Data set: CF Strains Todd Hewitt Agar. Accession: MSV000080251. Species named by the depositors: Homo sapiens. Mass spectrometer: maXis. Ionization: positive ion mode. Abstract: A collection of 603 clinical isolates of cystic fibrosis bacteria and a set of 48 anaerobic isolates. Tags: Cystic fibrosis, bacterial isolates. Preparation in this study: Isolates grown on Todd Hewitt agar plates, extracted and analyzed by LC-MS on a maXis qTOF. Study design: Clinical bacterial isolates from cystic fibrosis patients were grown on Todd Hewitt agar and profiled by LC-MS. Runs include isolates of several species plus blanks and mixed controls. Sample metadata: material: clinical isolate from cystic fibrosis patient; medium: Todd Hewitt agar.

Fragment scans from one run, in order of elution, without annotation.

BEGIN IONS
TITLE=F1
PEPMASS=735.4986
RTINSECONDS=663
117.0935 9
193.0873 17
239.0908 30
279.0872 9
296.1282 7
298.1088 8
319.0655 9
350.4308 8
512.9926 8
524.3380 9
597.4834 8
675.4760 12
676.4806 11
680.4573 9
731.5280 21
732.5383 12
733.4838 27
735.5005 100
END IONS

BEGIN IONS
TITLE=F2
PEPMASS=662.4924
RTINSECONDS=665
124.0846 13
155.0882 13
157.1797 12
259.1648 13
313.1939 13
345.2089 11
413.4582 12
420.3020 26
439.2536 17
523.4791 15
539.5859 15
550.3742 20
551.3730 23
608.3789 13
617.1148 11
657.3509 11
660.8520 17
662.4942 100
END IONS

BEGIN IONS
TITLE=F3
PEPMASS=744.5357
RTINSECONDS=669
156.8881 9
200.1192 10
213.0750 9
287.2021 8
291.1539 7
306.1345 13
308.1411 8
332.6934 8
532.4978 8
533.2871 8
545.3594 8
551.3178 7
589.3061 9
622.4165 9
630.3867 10
645.3721 8
742.5119 19
744.5338 100
END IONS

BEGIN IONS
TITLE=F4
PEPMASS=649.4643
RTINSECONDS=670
167.0658 5
168.0746 4
211.0609 4
213.0757 12
276.1205 4
286.1441 7
305.1691 4
425.2144 4
434.2857 3
477.3216 5
490.3562 4
535.3224 8
537.3405 20
538.3452 4
587.4291 4
589.4412 4
647.4466 40
649.4641 100
END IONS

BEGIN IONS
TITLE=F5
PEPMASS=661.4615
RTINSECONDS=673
107.9665 14
176.0653 13
208.1433 13
213.0794 15
223.1548 14
286.0790 14
295.1808 13
297.2173 14
311.2840 14
477.3123 27
478.3244 14
493.2627 15
521.7741 15
551.3268 18
624.4026 14
659.4788 21
659.9500 13
661.4651 100
END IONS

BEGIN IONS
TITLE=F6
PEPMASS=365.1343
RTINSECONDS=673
91.0545 55
102.0915 58
115.9263 57
135.0018 63
151.1823 45
162.0549 63
166.1626 62
176.0586 39
183.1825 66
231.8650 29
299.1602 33
303.1551 79
309.1797 62
318.1857 54
326.3436 100
346.1350 30
349.3235 58
363.1626 66
END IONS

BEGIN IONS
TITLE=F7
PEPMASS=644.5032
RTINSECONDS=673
109.0972 25
130.1563 21
193.0511 23
211.0572 38
213.0733 100
214.0788 20
251.0502 26
312.2950 22
358.3573 19
391.2791 49
392.7782 22
393.2799 21
532.3943 21
535.3179 55
536.3222 20
587.4230 23
595.1233 26
642.4327 27
END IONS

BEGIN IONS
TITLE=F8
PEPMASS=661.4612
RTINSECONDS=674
133.0842 21
177.1094 13
226.9431 13
233.1981 14
246.2128 17
282.1878 14
307.1407 15
313.2045 13
330.2072 13
381.2444 13
430.8078 16
463.3230 14
477.3162 17
478.3032 16
495.2694 13
510.5584 19
603.4578 18
661.4610 100
END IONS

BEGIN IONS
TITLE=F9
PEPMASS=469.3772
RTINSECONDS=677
171.0171 100
176.0686 52
184.8918 64
198.9549 55
199.1420 68
204.9116 82
240.2325 78
242.9484 57
243.2306 65
244.9450 62
281.1769 61
303.1750 54
311.0902 76
355.0672 66
399.0226 66
399.2768 65
467.1131 60
467.2509 59
END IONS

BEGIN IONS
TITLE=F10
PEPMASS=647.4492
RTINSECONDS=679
132.1050 6
154.1889 7
211.0574 19
214.0859 7
222.1612 7
244.1935 7
363.1774 10
474.2981 20
475.2993 11
480.2371 6
535.3318 20
536.3174 8
537.3336 9
587.4250 23
588.4431 9
589.4303 8
645.4894 8
647.4459 100
END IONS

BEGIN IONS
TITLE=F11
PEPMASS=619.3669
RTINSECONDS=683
130.1610 14
154.0582 17
162.0526 19
254.0676 16
258.1078 17
264.1599 18
284.1125 15
291.2062 16
361.0082 16
467.2358 16
482.9817 15
486.3428 15
551.4327 18
553.4446 16
573.3733 24
616.3426 16
617.4152 18
619.3702 100
END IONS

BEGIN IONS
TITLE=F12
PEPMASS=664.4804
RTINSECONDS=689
166.0957 10
172.9779 13
203.1287 10
226.9485 13
227.0916 15
279.1807 12
287.6846 12
369.8919 14
371.2390 10
389.1770 10
510.5757 16
568.9523 10
606.4652 10
607.3814 11
609.2200 11
661.4610 100
662.4695 66
664.4846 51
END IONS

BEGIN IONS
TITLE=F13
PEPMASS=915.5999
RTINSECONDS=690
110.1148 12
115.0715 17
229.1455 15
238.1606 12
257.1338 14
299.2526 12
300.2790 13
311.9432 13
312.0520 12
327.2773 12
399.2296 15
433.8837 13
493.3766 15
551.5337 12
661.4306 13
911.5905 25
913.1500 12
915.5979 100
END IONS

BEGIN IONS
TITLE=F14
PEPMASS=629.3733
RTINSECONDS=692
90.9749 7
201.1649 9
230.1490 7
255.1555 8
346.9568 7
359.1521 7
363.3877 8
369.1936 8
437.0708 7
553.3340 7
585.4785 7
603.4015 7
615.4395 7
625.2777 7
626.5410 7
626.9036 11
627.5126 7
629.3709 100
END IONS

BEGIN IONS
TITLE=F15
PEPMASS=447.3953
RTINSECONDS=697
107.9671 15
128.9479 16
133.1257 16
176.0425 22
176.0693 26
243.9415 20
252.0967 16
252.8801 16
261.2785 17
345.1847 13
399.2264 13
403.3673 13
409.2497 14
445.2397 100
445.3009 27
445.3724 23
445.3991 17
445.4070 16
END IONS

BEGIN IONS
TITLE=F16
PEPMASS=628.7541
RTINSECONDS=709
99.0844 4
115.0839 4
176.1416 5
182.1256 4
187.1199 5
198.8105 4
215.1400 5
215.1582 4
257.1647 4
351.2260 4
351.7142 4
474.3120 8
530.3724 18
530.5215 4
531.3710 12
586.4340 100
587.4387 23
626.3894 6
END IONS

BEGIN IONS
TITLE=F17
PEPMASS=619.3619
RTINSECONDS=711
199.1302 13
209.0714 16
230.1445 14
242.9479 16
266.9244 15
299.2582 13
332.1708 15
414.8529 13
447.2674 19
474.3000 27
499.3759 17
530.3635 16
573.3536 22
573.4398 13
574.3398 15
594.4023 14
617.4617 18
619.3584 100
END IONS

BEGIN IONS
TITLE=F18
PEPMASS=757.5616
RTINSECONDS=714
115.0776 19
117.0916 17
161.0839 14
162.0390 16
166.0926 17
167.0291 15
222.8659 14
229.1386 18
239.8595 15
344.1207 18
355.0718 20
384.8896 15
448.3070 15
481.7869 15
551.9478 16
643.4388 15
755.0171 18
757.5652 100
END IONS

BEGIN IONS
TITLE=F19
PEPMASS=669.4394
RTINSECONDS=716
83.0534 14
117.0887 12
176.0683 13
223.1523 15
226.9528 12
283.2555 22
311.2987 15
410.9420 12
470.9561 13
474.3251 16
503.2878 14
522.5156 16
532.3358 17
586.4487 32
587.4399 23
630.0048 13
646.4318 13
669.4380 100
END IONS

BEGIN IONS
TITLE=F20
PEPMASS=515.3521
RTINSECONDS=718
48.0267 13
88.0708 13
149.1627 10
176.0665 34
196.8588 9
218.9166 10
257.2657 13
283.2615 23
308.1248 12
349.1631 11
407.3662 11
429.3331 10
472.4186 11
505.4161 12
513.3538 11
513.4102 13
513.5209 10
515.3561 100
END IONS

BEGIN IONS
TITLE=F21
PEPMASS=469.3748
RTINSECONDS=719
106.0599 48
198.9905 50
199.1308 63
237.9917 44
240.2665 50
246.9934 54
254.2440 45
287.1797 70
302.0926 45
311.0938 42
356.0719 50
371.2462 64
399.0505 48
403.1752 70
466.4263 47
467.1866 52
467.2940 47
469.3818 100
END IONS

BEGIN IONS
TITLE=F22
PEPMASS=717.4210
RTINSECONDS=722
151.1122 16
175.1341 9
216.9170 8
253.0971 7
255.2269 7
256.1264 7
280.2643 10
340.3031 7
402.1010 8
441.2151 8
454.9602 8
497.2755 100
498.2831 12
564.4590 9
575.4995 21
576.5121 12
579.4536 7
717.4146 41
END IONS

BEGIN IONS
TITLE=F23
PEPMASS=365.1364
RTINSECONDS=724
90.9777 100
127.1261 55
162.0449 55
180.0322 68
183.1880 68
184.8897 66
185.8884 82
193.2066 63
227.2029 87
238.1396 52
243.0919 62
263.2267 73
284.2932 68
319.3855 55
349.3179 46
363.1715 55
363.2094 87
365.1404 51
END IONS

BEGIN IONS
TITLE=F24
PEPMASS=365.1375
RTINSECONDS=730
90.9769 100
107.9667 47
108.0824 63
157.0858 59
158.0740 48
158.9617 60
162.0461 45
166.1542 45
184.1718 51
193.0219 50
198.1819 55
208.1151 66
226.9457 36
306.3172 57
330.2415 52
337.1155 39
345.2044 42
362.8049 41
END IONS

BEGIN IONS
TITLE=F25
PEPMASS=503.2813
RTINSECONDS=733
139.1514 11
162.0460 10
205.1938 11
256.2581 11
265.1682 10
275.1202 10
369.1443 16
369.2310 16
399.2347 14
413.3864 9
457.2668 10
458.2800 12
500.3871 9
500.4586 9
501.3274 13
501.4283 10
501.4741 10
503.2831 100
END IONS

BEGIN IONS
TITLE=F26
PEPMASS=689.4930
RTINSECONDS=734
117.0929 13
165.0872 11
206.1280 10
285.9632 12
342.7206 15
343.2139 11
434.2466 10
438.9028 11
467.0050 10
467.1897 12
577.3636 18
578.3633 30
663.7617 11
686.4313 16
686.7068 11
686.9348 10
687.5309 10
689.4922 100
END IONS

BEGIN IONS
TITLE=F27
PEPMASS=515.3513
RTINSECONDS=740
90.9728 14
93.0666 12
113.1370 12
122.9844 14
158.9616 12
162.0521 14
176.0686 27
184.8812 13
223.1990 13
256.2596 14
283.2711 14
369.2219 15
412.2780 18
447.2944 14
469.3062 20
472.0810 15
513.4122 13
515.3509 100
END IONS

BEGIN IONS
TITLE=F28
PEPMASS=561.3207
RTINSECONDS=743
158.9647 12
188.0985 12
286.9641 13
287.7122 12
298.9712 12
300.9681 12
304.3262 14
329.1471 12
437.4155 12
467.0591 13
469.3152 12
515.3170 23
538.6923 12
558.4883 16
559.3072 15
559.3780 54
559.5199 42
561.3218 100
END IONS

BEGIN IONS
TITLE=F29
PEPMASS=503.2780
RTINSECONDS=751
162.9993 26
184.8871 15
217.0839 16
244.1454 14
252.8882 16
254.9602 16
307.2514 14
376.9279 16
445.2307 13
445.2894 15
455.3589 14
457.2712 35
457.3804 15
458.2715 15
458.3076 16
500.9898 14
501.3397 30
503.2755 100
END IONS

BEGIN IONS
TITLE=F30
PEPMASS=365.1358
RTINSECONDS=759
80.9490 56
90.9749 100
142.9456 39
147.9490 60
161.0217 53
162.9953 40
184.1715 61
219.0669 39
232.1650 26
236.0369 55
305.1593 43
322.7518 72
324.3279 59
339.3343 48
341.9834 69
END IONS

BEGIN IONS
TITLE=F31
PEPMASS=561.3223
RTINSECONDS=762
80.9522 13
158.9617 15
169.1608 17
176.0615 12
198.9905 13
230.0365 13
240.9726 14
272.9773 13
300.3605 12
447.0878 13
448.9981 12
515.2045 12
515.3110 24
518.2592 13
546.3769 12
559.3746 76
559.5135 29
561.3232 100
END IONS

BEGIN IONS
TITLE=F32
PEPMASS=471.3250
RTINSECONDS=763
162.0542 9
176.0592 9
184.8887 13
200.0544 11
217.1163 8
227.1987 10
244.9445 9
270.2347 10
289.1760 14
338.1104 9
372.4377 9
373.1746 9
375.2127 11
458.9680 11
468.4455 10
469.2461 10
469.3841 16
471.3281 100
END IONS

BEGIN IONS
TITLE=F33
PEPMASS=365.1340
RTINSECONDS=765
90.9756 88
123.0833 79
147.0452 96
162.9944 100
183.1815 79
186.0882 63
207.1340 60
306.7955 91
324.3270 88
342.2867 78
349.3289 66
363.1547 72
363.2893 49
END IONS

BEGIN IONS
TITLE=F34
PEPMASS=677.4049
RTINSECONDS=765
117.0887 9
214.1360 14
272.7602 10
315.2020 9
387.2019 10
483.2804 12
500.1898 10
505.3292 9
545.0805 11
553.3030 9
607.3846 12
609.1791 9
631.3959 11
636.9353 9
664.4743 10
673.6003 10
675.4275 11
677.4007 100
END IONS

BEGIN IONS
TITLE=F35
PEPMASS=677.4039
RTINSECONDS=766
194.0221 14
216.9199 20
222.1902 13
228.9947 12
259.9112 15
261.2205 13
270.9744 19
283.2643 12
291.2357 13
297.3023 12
351.9391 17
404.9336 18
603.4045 13
634.9915 15
640.4283 14
657.0508 14
675.4586 15
677.3992 100
END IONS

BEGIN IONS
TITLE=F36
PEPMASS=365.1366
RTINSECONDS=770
90.9754 100
95.0796 37
100.0708 46
105.0328 30
105.0675 34
158.9621 30
162.0509 55
183.1743 39
184.1685 58
184.8976 20
203.1430 27
224.1982 34
240.2608 27
301.2162 40
348.1496 30
349.3190 42
358.8953 51
363.1652 30
END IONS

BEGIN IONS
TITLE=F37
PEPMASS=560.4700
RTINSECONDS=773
130.1559 55
135.0038 59
158.9592 66
242.2704 60
251.1219 88
285.2449 57
332.0232 49
353.2416 55
357.1567 84
416.2684 55
457.2711 50
501.4585 59
515.3254 88
515.3605 52
557.4509 100
558.4266 84
558.4658 53
558.5441 50
END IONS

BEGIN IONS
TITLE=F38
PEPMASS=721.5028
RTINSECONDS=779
226.9517 4
312.0409 4
495.2652 9
496.3385 4
505.3385 5
551.3267 13
552.3281 6
577.4969 4
607.3832 16
608.3879 9
609.3864 4
663.4481 13
664.4517 9
673.3043 4
685.4322 100
685.7921 4
686.4568 7
719.5945 5
END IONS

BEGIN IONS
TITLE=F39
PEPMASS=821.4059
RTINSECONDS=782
75.0817 3
156.1367 4
348.7169 3
568.3596 3
630.5362 3
663.4609 3
685.4345 100
686.4366 48
686.5522 3
686.7455 3
687.4389 14
688.4363 7
689.4464 3
697.6661 3
750.4430 3
761.4838 4
785.4937 3
817.6242 4
END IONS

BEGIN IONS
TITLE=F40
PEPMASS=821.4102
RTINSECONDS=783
157.0804 5
158.0986 5
158.1886 9
159.1524 5
363.9597 5
434.4103 5
457.3318 5
481.3090 7
537.4377 5
612.4636 5
684.7580 5
685.4341 100
685.5367 6
686.4382 53
687.4409 13
687.5960 5
688.4339 5
704.4572 6
END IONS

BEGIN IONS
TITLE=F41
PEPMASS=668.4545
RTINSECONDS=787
287.1986 13
483.8985 9
495.2671 17
496.2663 22
497.2698 26
551.3214 14
552.3309 47
552.4091 11
553.3303 31
607.3885 13
608.3923 59
609.3958 100
610.4009 28
664.4537 46
665.4597 99
665.5583 9
666.4548 25
666.7655 19
END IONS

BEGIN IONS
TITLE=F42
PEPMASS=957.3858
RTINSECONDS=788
48.9777 8
57.0063 9
158.9642 14
196.1991 9
200.9557 9
213.8603 9
221.2224 9
226.9499 100
235.1605 9
244.1773 10
252.8736 10
294.1861 12
294.9461 20
615.6202 9
672.3754 8
685.4386 22
686.4383 22
762.4825 7
END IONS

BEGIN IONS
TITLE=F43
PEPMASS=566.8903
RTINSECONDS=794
90.9504 10
90.9762 29
91.9789 13
145.8674 10
158.9648 72
158.9951 14
162.0477 11
216.9187 10
226.9524 100
227.9530 28
249.0452 14
260.9486 11
276.0782 10
359.0470 11
381.9882 12
389.2256 12
499.1799 11
502.4230 12
END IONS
